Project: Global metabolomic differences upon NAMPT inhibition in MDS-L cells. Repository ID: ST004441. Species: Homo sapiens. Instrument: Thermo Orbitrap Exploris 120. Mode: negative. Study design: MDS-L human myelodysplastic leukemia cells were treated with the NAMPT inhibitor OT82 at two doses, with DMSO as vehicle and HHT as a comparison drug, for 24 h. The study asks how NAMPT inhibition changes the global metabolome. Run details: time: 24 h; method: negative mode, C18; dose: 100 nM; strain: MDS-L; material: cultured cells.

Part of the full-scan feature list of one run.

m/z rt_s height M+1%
97.041 3 1.2e5 7
162.893 4 5.9e4 -
94.030 4 3.0e4 -
96.960 5 1.1e5 -
121.030 6 9.3e4 -
120.032 8 1.0e5 -
121.030 8 9.4e4 -
93.021 8 8.4e4 -
89.024 9 1.0e5 -
121.030 9 9.2e4 -
72.009 9 9.1e4 -
97.041 10 1.1e5 -
115.040 10 8.3e4 -
89.024 11 9.5e4 -
121.030 11 9.0e4 -
89.024 13 8.8e4 -
124.040 13 6.5e4 -
176.984 13 2.8e4 -
121.030 14 9.0e4 -
113.024 14 6.3e4 -
109.041 14 6.6e4 -
96.960 15 1.2e5 -
72.009 16 1.0e5 -
87.009 16 8.4e4 -
87.045 16 7.2e4 -
118.016 16 2.7e4 -
121.030 16 8.7e4 -
127.040 16 3.6e4 -
72.009 18 1.0e5 -
109.041 18 7.0e4 -
97.041 19 1.1e5 -
124.040 19 7.0e4 -
94.030 19 3.3e4 -
118.016 19 2.8e4 -
120.032 19 1.0e5 -
96.960 19 1.1e5 -
124.040 20 6.9e4 -
89.024 21 1.0e5 -
87.020 22 4.2e4 -
97.041 22 1.0e5 -
93.021 22 9.0e4 -
124.040 23 7.3e4 -
121.030 24 9.9e4 -
94.030 24 3.1e4 -
116.973 24 1.1e5 -
109.041 25 5.5e4 -
94.030 26 2.9e4 -
121.030 27 9.2e4 -
124.040 27 6.9e4 -
109.041 27 6.5e4 -
87.045 27 8.0e4 -
97.041 28 1.2e5 -
121.030 30 9.3e4 12
177.968 30 1.0e5 -
93.021 30 9.5e4 -
187.010 31 1.1e5 -
127.040 31 3.5e4 -
622.928 31 2.9e4 -
78.959 32 1.9e5 -
527.970 32 5.2e4 -
562.906 32 4.1e4 -
342.044 32 3.6e4 -
621.929 32 3.3e4 -
147.030 32 8.0e4 -
238.912 32 3.6e4 -
301.475 32 3.1e4 -
86.025 32 1.5e5 -
97.041 32 1.1e5 -
121.030 32 9.1e4 -
325.065 32 3.9e4 -
587.030 32 2.8e4 -
316.890 32 2.5e4 -
426.022 33 3.3e5 -
628.056 33 8.9e4 20
633.127 33 4.0e4 -
251.962 33 3.8e4 -
504.943 33 3.4e4 -
216.854 33 1.7e5 -
273.966 33 1.6e5 -
115.040 33 9.0e4 -
270.932 33 1.5e5 -
164.957 33 1.2e5 -
121.030 33 9.6e4 -
608.079 33 7.0e4 -
306.067 33 6.6e4 27
87.045 33 6.6e4 -
99.009 33 4.0e4 -
325.520 33 2.6e4 -
178.973 33 3.8e5 -
254.959 33 3.0e5 -
213.908 33 1.9e5 -
194.928 33 1.8e5 -
276.852 33 1.6e5 -
418.030 33 1.6e5 -
401.051 33 1.4e5 -
212.910 33 1.3e5 -
349.841 33 1.2e5 -
236.948 33 1.2e5 -
180.900 33 9.7e4 -
336.887 33 9.2e4 -
